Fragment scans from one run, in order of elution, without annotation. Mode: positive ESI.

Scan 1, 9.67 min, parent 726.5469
#m/z, RA [%]
184.074, 94
185.078, 10
186.078, 8
265.253, 13
337.273, 33
338.275, 9
339.289, 100
340.288, 12
361.270, 8
363.288, 20
390.273, 9
392.289, 15
542.490, 23
543.489, 9
587.541, 11
666.487, 18
667.486, 8
681.476, 11

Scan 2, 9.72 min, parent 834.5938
#m/z, RA [%]
184.074, 100
185.077, 5
236.237, 24
254.247, 3
264.269, 31
265.270, 6
282.277, 8
361.274, 10
474.464, 11
475.472, 4
492.475, 50
493.480, 17
494.485, 4
649.517, 7
773.512, 5
816.584, 9
817.590, 4
832.579, 8

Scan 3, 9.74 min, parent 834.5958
#m/z, RA [%]
146.984, 7
184.074, 100
185.078, 8
236.237, 18
264.268, 26
265.272, 5
361.273, 10
462.465, 5
474.466, 9
475.471, 4
492.475, 39
493.479, 17
649.521, 8
773.513, 7
816.587, 8
817.584, 4
830.689, 4
832.577, 8

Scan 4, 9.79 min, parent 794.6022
#m/z, RA [%]
146.984, 4
184.074, 100
185.077, 4
587.539, 2
605.548, 7
606.553, 7
653.548, 3
733.513, 13
734.513, 5
735.527, 7
736.534, 3
737.540, 2
792.586, 12
794.599, 14

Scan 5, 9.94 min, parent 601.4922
#m/z, RA [%]
101.071, 5
211.091, 6
223.136, 4
260.057, 4
297.092, 7
298.292, 4
523.410, 7
601.490, 100

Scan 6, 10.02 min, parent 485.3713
#m/z, RA [%]
116.024, 6
116.057, 6
131.095, 5
140.110, 11
143.087, 4
172.081, 7
268.301, 35
269.296, 6
283.250, 5
310.272, 6
322.336, 8
326.288, 100
327.290, 14
336.361, 10
375.206, 9
380.341, 13
468.341, 5
485.365, 38

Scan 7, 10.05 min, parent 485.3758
#m/z, RA [%]
116.054, 10
132.105, 4
140.108, 8
168.107, 3
172.079, 13
268.299, 21
269.301, 4
283.240, 3
292.297, 3
309.261, 8
326.286, 100
327.290, 21
329.288, 3
336.360, 10
382.367, 19
383.373, 5
439.372, 6
485.377, 21

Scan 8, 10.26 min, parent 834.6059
#m/z, RA [%]
86.101, 3
146.983, 7
164.012, 3
184.075, 100
184.109, 3
185.078, 11
361.275, 12
362.283, 6
648.500, 5
649.513, 5
695.648, 4
772.509, 3
773.508, 4
774.498, 3
830.576, 5
831.567, 3
832.584, 4
834.605, 9

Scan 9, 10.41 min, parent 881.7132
#m/z, RA [%]
123.045, 3
184.074, 100
185.078, 13
186.077, 3
305.980, 5
307.975, 2
321.087, 2
538.514, 3
539.535, 3
556.526, 13
810.596, 3
819.625, 5
824.566, 2
877.698, 5
878.692, 10
878.743, 5
879.710, 9
881.715, 5

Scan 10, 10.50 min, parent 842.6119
#m/z, RA [%]
146.981, 12
162.961, 8
173.154, 9
184.074, 100
185.079, 7
208.000, 6
371.229, 6
511.235, 6
659.643, 7
664.603, 8
697.705, 7
779.547, 10
780.558, 6
783.511, 8
787.535, 12
787.580, 7
838.637, 6
840.646, 13

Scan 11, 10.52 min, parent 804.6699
#m/z, RA [%]
125.004, 3
146.983, 6
184.074, 100
185.076, 8
361.273, 6
362.279, 2
446.339, 2
621.479, 3
625.517, 8
745.470, 2
747.475, 3
749.509, 12
750.511, 2
801.645, 2
802.565, 3
802.657, 4

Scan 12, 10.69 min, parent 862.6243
#m/z, RA [%]
115.039, 4
184.075, 40
252.269, 6
264.267, 63
265.269, 12
282.284, 24
490.497, 10
502.501, 11
504.517, 7
520.507, 100
521.517, 37
522.522, 5
534.530, 6
682.563, 10
844.619, 14
845.617, 8
858.613, 5
859.581, 5

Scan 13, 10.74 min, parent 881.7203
#m/z, RA [%]
143.011, 2
146.984, 4
184.074, 100
185.076, 7
283.993, 3
305.995, 4
369.187, 4
469.225, 2
537.497, 2
556.539, 2
578.511, 2
593.472, 2
672.703, 2
780.574, 2
819.637, 2
877.670, 5
878.693, 5
879.688, 4

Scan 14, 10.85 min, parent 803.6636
#m/z, RA [%]
146.981, 3
164.012, 5
184.074, 100
185.077, 11
186.077, 3
361.271, 4
623.495, 6
624.494, 2
625.517, 2
747.496, 6
748.505, 4
749.504, 3
800.658, 3
803.671, 4

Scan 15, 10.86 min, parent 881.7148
#m/z, RA [%]
86.101, 4
121.100, 3
125.000, 4
146.981, 2
184.073, 100
185.075, 6
206.056, 2
372.168, 2
603.547, 3
639.561, 2
819.597, 3
870.756, 2
877.696, 2
878.695, 3
879.705, 5

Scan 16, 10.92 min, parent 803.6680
#m/z, RA [%]
86.106, 2
146.984, 5
184.075, 100
185.076, 8
361.265, 4
538.437, 3
601.522, 5
602.517, 3
621.482, 3
623.496, 12
625.506, 3
747.497, 13
748.493, 4
749.505, 6
800.643, 3
801.651, 3

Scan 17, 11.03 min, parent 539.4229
#m/z, RA [%]
99.028, 7
116.054, 5
130.070, 6
130.087, 5
172.078, 14
282.275, 11
283.297, 9
322.345, 35
324.355, 5
363.308, 12
380.333, 100
381.346, 11
382.333, 7
390.408, 10
408.322, 7
436.416, 18
522.385, 6
539.422, 30

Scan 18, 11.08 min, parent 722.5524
#m/z, RA [%]
125.003, 2
184.074, 100
185.075, 9
279.265, 3
361.275, 11
362.275, 3
364.267, 2
540.472, 3
583.504, 3
720.586, 6
722.553, 82

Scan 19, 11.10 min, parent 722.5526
#m/z, RA [%]
125.003, 2
164.011, 4
184.074, 99
185.079, 7
279.264, 3
361.273, 11
364.256, 5
540.473, 3
681.493, 4
720.588, 5
722.552, 100

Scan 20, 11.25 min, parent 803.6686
#m/z, RA [%]
86.101, 5
146.983, 12
164.989, 3
184.075, 100
185.082, 4
361.274, 3
362.273, 3
601.521, 3
602.521, 4
603.533, 5
623.502, 15
624.500, 4
625.520, 5
747.488, 13
749.511, 5
800.545, 3
800.647, 4
803.663, 3

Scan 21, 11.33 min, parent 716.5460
#m/z, RA [%]
123.118, 4
139.147, 4
143.014, 4
151.080, 5
184.075, 100
184.130, 6
185.075, 4
193.164, 3
280.307, 3
309.318, 4
339.311, 4
373.307, 3
411.337, 3
478.320, 5
497.267, 3
575.504, 13
576.501, 5
577.528, 22

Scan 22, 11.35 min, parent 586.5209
#m/z, RA [%]
138.058, 7
179.103, 6
220.099, 4
252.270, 17
253.269, 5
264.267, 100
265.273, 21
268.313, 7
275.197, 5
282.281, 11
283.289, 8
286.264, 5
389.206, 4
527.441, 6
529.464, 6
550.490, 4

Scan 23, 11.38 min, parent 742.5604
#m/z, RA [%]
184.074, 100
185.074, 3
340.285, 2
601.514, 7
602.522, 3
603.534, 19
604.526, 4
605.549, 14
606.552, 2
683.494, 4
703.457, 3

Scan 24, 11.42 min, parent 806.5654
#m/z, RA [%]
146.985, 100
164.994, 14
184.075, 66
361.274, 20
601.520, 26
603.534, 20
605.548, 16
623.496, 32
624.501, 19
625.514, 78
626.531, 18
627.529, 37
747.496, 48
748.495, 33
749.505, 54
750.509, 33
751.522, 31
806.564, 85

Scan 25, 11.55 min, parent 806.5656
#m/z, RA [%]
146.983, 76
184.074, 100
361.268, 15
601.519, 16
603.528, 16
604.538, 10
605.549, 12
623.502, 59
624.520, 14
625.514, 33
626.510, 21
627.523, 20
747.490, 50
748.490, 21
749.509, 53
750.505, 23
751.516, 51
806.564, 72

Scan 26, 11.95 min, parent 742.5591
#m/z, RA [%]
164.008, 7
184.074, 100
265.250, 4
337.280, 4
339.291, 6
537.512, 4
601.513, 14
601.574, 3
602.521, 8
603.530, 35
604.541, 8
605.476, 4
605.554, 21
606.550, 4
683.484, 4
698.484, 6
703.460, 8
740.523, 4

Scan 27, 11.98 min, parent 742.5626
#m/z, RA [%]
91.058, 8
109.103, 7
146.981, 6
164.010, 7
184.074, 100
185.080, 8
247.245, 5
265.249, 5
267.263, 9
339.291, 6
341.310, 5
601.518, 8
603.528, 26
604.539, 9
605.546, 46
683.496, 7
697.489, 5
703.468, 10

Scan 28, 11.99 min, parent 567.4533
#m/z, RA [%]
116.056, 10
132.107, 8
140.107, 14
172.080, 20
200.072, 9
348.360, 10
350.378, 50
351.383, 8
391.340, 12
408.364, 100
409.368, 44
410.368, 11
418.440, 8
464.445, 28
465.453, 11
521.446, 12
550.433, 8
567.454, 44

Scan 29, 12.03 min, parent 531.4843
#m/z, RA [%]
123.045, 8
123.083, 7
268.136, 6
283.261, 22
392.256, 9
443.399, 7
469.320, 6
531.484, 100

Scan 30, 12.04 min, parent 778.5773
#m/z, RA [%]
120.970, 7
146.983, 53
164.009, 9
184.074, 100
185.078, 9
361.274, 19
387.287, 16
389.305, 17
597.482, 23
599.491, 22
721.473, 39
722.480, 12
723.490, 24
732.507, 9
733.518, 8
775.539, 8
775.645, 7
776.537, 14

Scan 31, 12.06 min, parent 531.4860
#m/z, RA [%]
86.103, 5
137.133, 4
178.097, 4
179.111, 4
209.115, 5
212.147, 7
283.276, 14
310.005, 5
311.143, 5
339.139, 4
365.193, 4
485.396, 4
488.368, 5
529.516, 5
531.484, 100

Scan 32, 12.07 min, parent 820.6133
#m/z, RA [%]
86.100, 4
146.982, 19
184.074, 100
221.150, 4
307.311, 4
334.140, 4
380.395, 4
474.299, 5
615.561, 5
655.552, 5
759.517, 4
761.536, 9
763.486, 4
763.562, 15
764.527, 4
765.484, 7
818.599, 12
820.607, 8

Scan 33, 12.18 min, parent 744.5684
#m/z, RA [%]
97.069, 6
123.120, 4
164.009, 10
184.074, 100
308.293, 5
337.265, 5
583.497, 4
601.520, 5
603.537, 17
604.536, 7
605.500, 8
605.549, 42
606.553, 14
607.554, 5
683.503, 6
703.469, 13
704.474, 4
742.576, 3

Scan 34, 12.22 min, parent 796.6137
#m/z, RA [%]
86.100, 5
109.101, 4
120.969, 3
146.982, 7
164.015, 6
184.074, 100
185.079, 9
307.303, 5
591.577, 4
613.554, 3
614.544, 4
735.547, 8
736.541, 9
737.541, 9
738.553, 5
794.508, 12
794.602, 15
796.617, 23

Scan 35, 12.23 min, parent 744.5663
#m/z, RA [%]
105.076, 3
107.095, 3
164.012, 6
184.074, 100
185.078, 7
279.265, 5
463.220, 5
601.514, 7
603.535, 18
604.548, 5
605.479, 4
605.552, 45
606.548, 10
683.501, 4
684.490, 3
703.467, 22
704.474, 5
742.560, 3

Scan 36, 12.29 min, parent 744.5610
#m/z, RA [%]
120.974, 4
152.004, 5
164.010, 15
184.074, 100
265.252, 4
267.273, 4
279.269, 7
337.277, 4
463.220, 4
537.515, 4
603.537, 25
604.536, 6
605.547, 48
606.554, 16
607.552, 5
684.511, 4
703.464, 18
704.474, 10

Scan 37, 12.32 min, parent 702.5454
#m/z, RA [%]
135.119, 4
150.071, 4
184.075, 100
247.245, 4
263.241, 5
265.253, 6
266.279, 6
313.268, 5
339.289, 44
340.296, 14
341.301, 4
358.232, 4
364.257, 4
517.430, 5
561.516, 7
563.546, 4
699.555, 4
700.417, 4

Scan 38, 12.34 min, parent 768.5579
#m/z, RA [%]
120.967, 5
146.990, 4
164.012, 20
184.075, 100
185.079, 3
196.015, 3
237.139, 3
409.326, 3
603.534, 3
605.550, 7
625.515, 9
627.537, 11
628.544, 3
709.507, 7
723.509, 5
725.520, 3
729.481, 5
766.581, 6

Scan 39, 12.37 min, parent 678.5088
#m/z, RA [%]
184.073, 100
185.078, 11
189.049, 6
195.134, 5
249.156, 5
257.212, 4
323.146, 5
336.227, 3
375.239, 3
398.112, 3
417.213, 5
457.404, 4
461.369, 5
537.486, 6
608.417, 4
676.533, 10
678.500, 5

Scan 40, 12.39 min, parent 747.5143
#m/z, RA [%]
95.088, 6
149.134, 5
164.009, 11
184.074, 100
185.079, 10
203.180, 6
339.295, 5
361.273, 17
387.290, 7
463.216, 8
583.504, 5
603.534, 11
604.531, 9
605.548, 47
606.552, 20
703.461, 18
704.467, 11
747.518, 6

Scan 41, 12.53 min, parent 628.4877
#m/z, RA [%]
97.106, 8
115.055, 6
181.088, 8
195.062, 7
208.106, 4
224.069, 5
225.074, 4
232.116, 5
303.016, 8
325.170, 7
355.068, 8
413.273, 4
560.499, 100
560.602, 5
561.500, 32
562.504, 10
625.476, 5

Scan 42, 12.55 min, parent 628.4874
#m/z, RA [%]
136.056, 8
159.068, 7
191.178, 7
197.153, 8
237.135, 6
251.128, 7
265.276, 7
283.113, 7
337.167, 7
359.037, 8
379.283, 7
459.260, 6
560.496, 100
560.592, 8
561.467, 7
561.504, 30
562.517, 6
582.470, 7

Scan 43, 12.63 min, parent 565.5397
#m/z, RA [%]
116.083, 3
163.071, 3
252.271, 10
253.153, 3
262.253, 57
263.259, 5
264.268, 100
265.268, 18
280.266, 5
281.291, 4
282.277, 17
283.277, 5
283.315, 3
309.320, 5
310.318, 9
311.306, 4
327.337, 6
562.499, 5

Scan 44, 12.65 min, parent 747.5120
#m/z, RA [%]
120.967, 6
164.011, 20
184.074, 100
185.078, 7
265.247, 8
279.264, 9
361.277, 12
387.289, 7
583.507, 7
603.534, 10
604.544, 7
605.492, 8
605.548, 39
606.553, 19
607.560, 8
703.467, 35
704.463, 11
747.511, 11

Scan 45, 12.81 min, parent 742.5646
#m/z, RA [%]
146.990, 6
164.008, 9
184.075, 100
311.175, 5
323.133, 5
339.298, 7
600.518, 5
601.524, 9
602.518, 8
603.534, 47
604.539, 7
605.488, 15
605.550, 42
606.545, 6
697.512, 7
703.460, 28
740.520, 8
740.578, 8

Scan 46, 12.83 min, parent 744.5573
#m/z, RA [%]
146.985, 9
149.130, 5
164.011, 25
184.074, 100
265.255, 10
308.296, 13
339.288, 5
463.220, 16
583.511, 6
601.522, 6
603.540, 39
604.534, 13
605.493, 14
605.546, 65
606.551, 25
683.506, 7
703.467, 34
704.456, 11

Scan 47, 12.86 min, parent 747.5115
#m/z, RA [%]
120.968, 6
164.009, 17
184.074, 100
185.077, 7
361.274, 22
387.291, 8
390.277, 10
603.535, 21
604.530, 13
605.493, 13
605.549, 48
606.559, 30
607.552, 7
609.523, 5
703.470, 26
704.467, 11
744.593, 5
747.504, 8

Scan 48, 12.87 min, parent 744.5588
#m/z, RA [%]
120.970, 8
146.988, 4
164.011, 9
184.076, 100
185.077, 9
308.298, 4
339.288, 5
341.297, 5
463.214, 4
601.512, 7
603.527, 16
604.545, 13
605.494, 6
605.549, 44
606.549, 10
703.465, 20
704.473, 8
742.570, 4

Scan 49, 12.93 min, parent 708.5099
#m/z, RA [%]
86.104, 15
184.074, 81
185.075, 9
186.080, 8
439.205, 16
489.359, 9
495.267, 56
496.265, 17
551.325, 100
552.322, 32
553.340, 11
607.393, 86
608.400, 25
609.406, 12
663.452, 81
663.545, 11
664.452, 56
705.540, 8

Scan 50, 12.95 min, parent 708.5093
#m/z, RA [%]
184.074, 28
185.079, 4
439.194, 5
440.218, 6
495.263, 60
495.329, 5
496.267, 16
497.267, 6
551.327, 71
552.337, 22
553.332, 4
607.391, 100
608.392, 42
609.394, 10
663.450, 93
664.458, 42
665.463, 10
708.512, 5

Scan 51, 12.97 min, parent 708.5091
#m/z, RA [%]
184.075, 8
439.202, 5
495.264, 50
496.267, 16
551.327, 100
552.329, 32
553.337, 3
607.388, 88
608.391, 36
609.396, 7
663.452, 86
664.452, 35
665.463, 7
708.511, 5

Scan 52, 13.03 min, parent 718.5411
#m/z, RA [%]
97.105, 7
125.002, 5
168.145, 5
178.098, 6
184.076, 100
185.076, 6
282.278, 6
294.291, 7
303.034, 9
338.288, 7
339.285, 10
364.253, 6
551.335, 9
577.432, 6
577.523, 33
578.530, 23
579.540, 10
607.381, 12

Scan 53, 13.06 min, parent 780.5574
#m/z, RA [%]
146.984, 26
184.074, 100
185.075, 8
361.275, 15
362.279, 7
387.287, 7
389.300, 13
551.325, 8
577.513, 11
597.479, 11
599.500, 20
607.398, 6
637.556, 8
663.454, 10
721.471, 7
723.496, 23
724.492, 6
780.550, 20

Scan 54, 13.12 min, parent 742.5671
#m/z, RA [%]
109.104, 4
135.122, 4
164.008, 11
184.074, 100
339.289, 5
578.526, 5
599.504, 7
601.517, 20
602.532, 4
603.532, 67
604.538, 20
605.482, 8
605.548, 53
606.551, 7
683.497, 5
697.463, 6
703.467, 20
740.527, 5

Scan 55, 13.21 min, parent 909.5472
#m/z, RA [%]
184.074, 61
247.167, 5
283.018, 100
284.021, 9
301.031, 13
304.997, 5
580.803, 6
627.528, 20
628.546, 7
629.541, 31
630.557, 8
631.565, 8
649.523, 16
650.524, 9
667.525, 6
774.541, 6
906.714, 11
909.546, 68

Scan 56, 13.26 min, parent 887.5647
#m/z, RA [%]
140.074, 10
143.090, 13
157.101, 10
184.074, 69
185.076, 15
283.019, 83
341.307, 15
342.302, 10
605.552, 11
611.537, 9
627.531, 100
628.539, 45
629.544, 46
630.547, 31
885.521, 9
885.589, 14
885.761, 10
887.560, 26

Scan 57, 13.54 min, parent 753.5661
#m/z, RA [%]
193.168, 7
337.283, 8
361.276, 100
362.275, 29
363.280, 11
364.252, 7
389.301, 8
392.306, 8
442.293, 7
484.276, 8
606.539, 7
611.544, 8
613.551, 10
614.540, 9
623.443, 9
677.997, 7
693.064, 7
713.359, 8

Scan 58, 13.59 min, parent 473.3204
#m/z, RA [%]
121.110, 10
148.965, 10
163.108, 11
176.089, 9
203.177, 7
213.954, 9
250.896, 8
268.944, 8
271.895, 8
285.852, 7
302.956, 9
320.826, 11
333.915, 9
344.895, 10
348.919, 11
371.713, 9
419.654, 11
473.315, 100

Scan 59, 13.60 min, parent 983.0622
#m/z, RA [%]
184.075, 10
239.107, 8
273.951, 7
424.027, 9
455.199, 10
562.280, 8
627.014, 10
700.169, 8
770.311, 8
808.160, 8
825.395, 8
827.537, 7
835.677, 10
902.024, 7
922.010, 100
923.036, 14
945.008, 7
980.852, 9

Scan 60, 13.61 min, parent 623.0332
#m/z, RA [%]
184.161, 21
236.118, 22
265.953, 33
354.955, 23
360.953, 22
393.293, 21
393.969, 34
415.972, 42
455.995, 33
463.208, 34
476.002, 23
477.989, 45
525.293, 22
527.220, 30
540.007, 100
558.009, 45
580.742, 30
623.027, 94

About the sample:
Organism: Homo sapiens
MS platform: maXis
Study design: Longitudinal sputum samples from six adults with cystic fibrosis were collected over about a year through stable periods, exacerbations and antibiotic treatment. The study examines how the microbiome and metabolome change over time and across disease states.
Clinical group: cystic fibrosis
Extract: ethyl acetate and methanol
Material: sputum
Method: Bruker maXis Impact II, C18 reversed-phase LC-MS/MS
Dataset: Longitudinal CF Sputum Samples
Accession: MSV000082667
